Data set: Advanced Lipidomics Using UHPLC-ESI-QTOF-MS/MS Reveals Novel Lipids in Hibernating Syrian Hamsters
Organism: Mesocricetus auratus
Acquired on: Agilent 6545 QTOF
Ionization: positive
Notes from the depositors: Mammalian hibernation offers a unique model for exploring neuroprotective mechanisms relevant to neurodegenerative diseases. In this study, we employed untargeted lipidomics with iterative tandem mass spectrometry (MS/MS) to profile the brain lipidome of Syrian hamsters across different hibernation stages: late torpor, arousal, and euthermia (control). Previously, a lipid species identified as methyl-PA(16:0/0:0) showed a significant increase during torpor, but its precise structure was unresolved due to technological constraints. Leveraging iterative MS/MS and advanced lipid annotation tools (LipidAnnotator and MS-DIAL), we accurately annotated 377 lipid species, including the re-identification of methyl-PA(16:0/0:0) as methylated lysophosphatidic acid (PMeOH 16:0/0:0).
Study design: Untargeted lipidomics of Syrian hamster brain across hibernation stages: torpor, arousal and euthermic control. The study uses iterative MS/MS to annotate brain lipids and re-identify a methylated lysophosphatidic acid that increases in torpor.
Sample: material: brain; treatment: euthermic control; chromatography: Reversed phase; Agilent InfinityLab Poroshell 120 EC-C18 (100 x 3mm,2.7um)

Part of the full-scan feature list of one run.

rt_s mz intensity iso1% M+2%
1025 101.060 6.4e2 - -
1025 790.586 6.2e2 - -
1026 345.232 7.8e2 - -
1026 371.228 6.7e2 - -
1026 484.411 6.4e2 - -
1027 758.987 7.8e2 - -
1028 312.363 1.2e3 - -
1028 268.300 8.1e2 - -
1028 716.551 6.3e2 - -
1028 379.281 5.5e2 - -
1028 921.860 5.4e2 - -
1029 138.092 7.1e2 - -
1029 215.983 6.2e2 - -
1029 109.076 6.0e2 - -
1029 123.091 5.6e2 - -
1029 334.223 5.4e2 - -
1030 167.964 9.1e2 - -
1030 673.026 6.9e2 - -
1030 137.108 5.9e2 - -
1031 124.112 5.0e3 - -
1032 169.170 1.4e3 - -
1032 428.376 1.2e3 - -
1032 107.967 1.0e3 - -
1032 157.975 6.0e2 - -
1033 465.030 8.4e2 - -
1033 702.973 5.9e2 - -
1033 214.012 5.5e2 - -
1033 351.194 5.5e2 - -
1034 140.143 1.2e3 - -
1034 465.388 8.9e2 - -
1034 923.881 6.4e2 - -
1034 306.306 6.3e2 - -
1034 187.031 5.5e2 - -
1034 466.368 5.4e2 - -
1034 396.960 5.3e2 - -
1035 199.187 8.0e2 - -
1035 151.123 5.8e2 - -
1036 963.906 2.2e3 82 33
1036 224.212 7.3e2 - -
1036 446.260 6.5e2 - -
1036 453.165 5.3e2 - -
1037 349.020 6.6e2 - -
1037 333.300 6.6e2 - -
1037 228.196 6.0e2 - -
1038 226.992 1.3e3 - -
1038 575.028 1.1e3 - -
1038 922.877 9.9e2 - -
1038 242.975 8.9e2 - -
1038 136.112 6.8e2 - -
1038 927.834 5.7e2 - -
1039 659.512 9.7e2 - -
1039 270.315 5.5e2 - -
1039 172.133 5.4e2 - -
1040 214.253 1.9e3 - -
1040 297.986 7.3e2 - -
1040 484.384 6.1e2 - -
1041 550.988 5.4e2 - -
1042 388.317 1.2e3 - -
1042 989.922 7.8e2 - -
1042 534.996 7.7e2 - -
1042 116.107 7.0e2 - -
1042 122.097 6.2e2 - -
1042 760.578 5.9e2 - -
1042 270.968 5.8e2 - -
1042 165.138 5.4e2 - -
1044 269.035 2.9e3 - -
1044 813.010 7.0e2 - -
1044 186.221 5.9e2 - -
1044 258.279 5.5e2 - -
1044 680.481 5.5e2 - -
1044 1015.935 5.3e2 90 -
1045 509.020 8.9e2 - -
1045 195.186 6.2e2 - -
1045 617.008 5.7e2 - -
1046 105.029 4.3e3 - -
1046 449.035 8.1e2 - -
1046 256.300 5.9e2 - -
1046 142.159 5.8e2 - -
1046 528.410 5.5e2 - -
1047 506.959 6.4e2 - -
1047 157.975 6.3e2 - -
1047 490.989 5.5e2 - -
1047 341.229 5.4e2 - -
1048 103.956 7.2e2 - -
1048 624.620 5.9e2 - -
1049 466.371 6.3e2 - -
1051 356.333 9.6e2 - -
1051 523.430 5.6e2 - -
1053 215.983 6.5e2 - -
1053 229.002 6.0e2 - -
1053 613.476 5.9e2 - -
1053 144.102 5.9e2 - -
1053 759.653 5.5e2 - -
1054 226.990 1.4e3 - -
1054 531.407 8.4e2 - -
1054 273.184 7.0e2 - -
1054 703.538 5.3e2 - -
1055 181.170 5.8e2 - -
1056 444.308 6.1e2 - -
1057 564.359 1.4e3 - -
1057 604.958 6.3e2 - -
1057 443.012 5.9e2 - -
1057 542.427 5.9e2 - -
1057 177.014 5.7e2 - -
1057 440.358 5.7e2 - -
1057 621.520 5.5e2 - -
1058 439.146 6.4e2 - -
1058 227.217 6.1e2 - -
1058 224.212 5.9e2 - -
1059 198.185 4.0e3 - -
1060 481.025 7.1e2 - -
1060 309.228 6.9e2 - -
1060 214.012 5.4e2 - -
1062 528.437 5.6e2 - -
1062 466.370 5.6e2 - -
1062 616.465 5.5e2 - -
1063 300.289 5.7e2 - -
1064 1055.967 7.9e2 99 -
1064 823.750 6.8e2 - -
1064 371.229 6.7e2 - -
1064 484.411 6.1e2 - -
1064 454.373 6.0e2 - -
1064 586.462 5.5e2 - -
1065 240.154 7.9e2 - -
1066 256.998 2.0e3 - -
1066 185.169 9.7e2 - -
1066 108.081 6.9e2 - -
1066 620.955 5.9e2 - -
1066 361.365 5.5e2 - -
1067 187.031 6.1e2 - -
1067 109.076 5.4e2 - -
1067 759.652 5.3e2 - -
1068 128.125 1.4e3 - -
1068 465.387 7.9e2 - -
1068 271.001 6.6e2 - -
1068 320.294 6.0e2 - -
1068 227.215 5.8e2 - -
1069 172.115 1.3e3 - -
1069 185.168 8.1e2 - -
1069 383.027 6.1e2 - -
1069 436.385 6.0e2 - -
1070 585.446 5.5e2 - -
1070 774.980 5.4e2 - -
1070 453.165 5.4e2 - -
1071 977.921 1.7e3 81 32
1071 190.126 1.2e3 - -
1071 228.196 6.5e2 - -
1071 270.315 5.9e2 - -
1072 298.963 7.1e2 - -
1072 936.894 7.1e2 67 -
1072 737.542 5.5e2 - -
1073 100.112 1.6e3 - -
1073 393.298 6.9e2 - -
1074 267.017 1.1e3 - -
1074 132.139 9.4e2 - -
1074 715.010 5.9e2 - -
1074 184.134 5.4e2 - -
1075 503.007 8.9e2 - -
1075 1226.060 6.8e2 70 -
1075 168.150 6.0e2 - -
1075 697.653 5.9e2 - -
1075 477.310 5.6e2 - -
1075 238.987 5.6e2 - -
1075 826.961 5.5e2 - -
1075 361.222 5.3e2 - -
1076 1278.093 2.5e3 91 39
1076 546.997 2.4e3 15 -
1076 784.980 1.2e3 - -
1076 449.395 1.1e3 - -
1076 686.982 1.0e3 - -
1076 184.980 8.6e2 - -
1076 498.401 6.8e2 - -
1076 136.113 5.3e2 - -
1077 432.280 3.2e3 - -
1077 531.002 3.0e3 - -
1077 448.999 2.6e3 - -
1077 284.994 2.2e3 - -
1077 323.007 2.1e3 - -
1077 405.010 2.1e3 - -
1077 670.988 1.7e3 - -
1077 572.991 1.6e3 - -
1077 752.992 1.3e3 - -
1077 226.989 1.3e3 - -
1077 588.985 1.1e3 - -
1077 629.000 1.1e3 - -
1077 366.996 1.1e3 - -
1077 365.105 7.8e2 - -
1077 477.031 7.7e2 - -
1077 810.971 6.8e2 - -
1077 559.034 6.5e2 - -
1077 699.017 5.7e2 - -
1077 321.227 5.3e2 - -
1078 433.005 3.1e3 - -
1078 101.107 2.6e3 - -
1078 515.007 2.2e3 - -
1078 351.002 2.2e3 - -
1078 654.993 1.9e3 - -
1078 556.996 1.9e3 - -
1078 638.998 1.3e3 - -
1078 736.997 1.2e3 - -
